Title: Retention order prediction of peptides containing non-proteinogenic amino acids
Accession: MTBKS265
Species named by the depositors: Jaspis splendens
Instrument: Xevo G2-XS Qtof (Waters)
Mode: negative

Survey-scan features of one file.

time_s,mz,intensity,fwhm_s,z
746,637.156,4.4e2,1,-
746,383.704,3.2e2,1,-
746,774.546,3.2e2,4,-
746,773.539,3.6e2,1,-
746,339.200,2.6e2,1,-
747,926.238,2.5e2,1,-
747,106.043,6.4e2,0,-
747,145.922,4.7e2,1,-
747,184.866,4.3e2,3,-
747,106.046,5.0e2,1,-
747,89.026,3.1e2,2,-
747,202.857,5.1e2,2,-
747,228.860,3.9e2,2,-
747,98.946,2.6e2,2,-
748,182.987,3.9e2,1,-
748,125.930,2.8e2,5,-
748,216.853,2.5e2,2,-
748,134.892,4.4e2,2,-
748,713.197,2.7e2,2,1
749,637.150,2.4e2,2,-
749,169.918,2.4e2,2,-
749,145.925,4.3e2,3,-
750,198.863,4.9e2,1,-
750,134.035,4.1e2,1,-
750,117.927,4.2e2,2,-
751,102.935,6.4e2,1,-
751,145.923,5.1e2,1,-
751,202.857,3.3e2,1,-
751,198.867,4.8e2,2,-
751,187.944,3.3e2,1,-
751,228.852,5.4e2,3,-
751,638.155,3.7e2,1,-
751,102.933,5.5e2,1,-
751,228.857,4.1e2,3,-
752,773.556,3.9e2,1,1
752,201.870,2.4e2,2,-
752,112.985,6.3e2,2,-
752,244.848,2.9e2,1,-
752,145.049,3.4e2,1,-
752,445.403,2.7e2,2,-
752,89.025,2.6e2,1,-
752,125.928,3.6e2,2,-
752,773.532,3.6e2,2,-
752,925.223,3.1e2,1,-
752,199.848,3.9e2,1,-
753,236.817,2.7e2,1,-
753,198.873,2.5e2,1,-
753,637.155,3.3e2,2,-
753,178.840,2.7e2,1,-
753,102.938,4.8e2,3,-
753,199.861,3.3e2,1,-
753,112.988,3.3e2,1,-
753,202.862,2.8e2,1,-
753,134.036,2.8e2,1,-
753,236.812,2.4e2,1,-
754,182.993,2.7e2,1,-
754,134.899,3.7e2,1,-
754,383.705,2.5e2,1,-
754,216.858,3.1e2,1,-
754,713.190,3.8e2,1,1
754,445.402,2.7e2,1,-
754,184.863,5.4e2,2,-
754,112.985,5.0e2,4,-
754,199.848,4.0e2,1,-
754,198.863,3.9e2,2,-
755,142.926,2.8e2,1,-
755,117.929,3.6e2,1,-
755,131.035,3.2e2,1,-
755,184.869,4.0e2,1,-
755,231.931,2.6e2,1,-
755,185.863,2.5e2,1,-
755,187.944,3.3e2,1,-
755,445.400,3.0e2,1,-
756,125.931,2.6e2,2,-
756,101.943,2.9e2,1,-
756,118.932,3.0e2,1,-
756,234.814,3.0e2,1,-
756,202.864,5.5e2,1,-
756,198.860,4.0e2,2,-
756,187.938,2.8e2,1,-
756,187.950,2.6e2,1,-
756,199.848,5.7e2,1,-
756,113.924,2.7e2,1,-
757,187.946,2.6e2,1,-
757,132.992,3.1e2,0,-
757,383.704,2.7e2,2,-
757,229.854,2.7e2,1,-
757,112.988,2.4e2,1,-
757,202.854,4.9e2,1,1
757,199.863,3.6e2,2,-
757,102.938,4.9e2,0,-
757,283.786,3.6e2,1,-
757,134.891,3.2e2,1,-
757,216.848,3.0e2,1,-
757,399.702,2.6e2,2,-
758,118.930,2.6e2,2,-
758,299.773,2.5e2,1,-
758,244.849,3.0e2,2,-
758,383.704,6.1e2,2,-
758,136.888,2.7e2,1,-
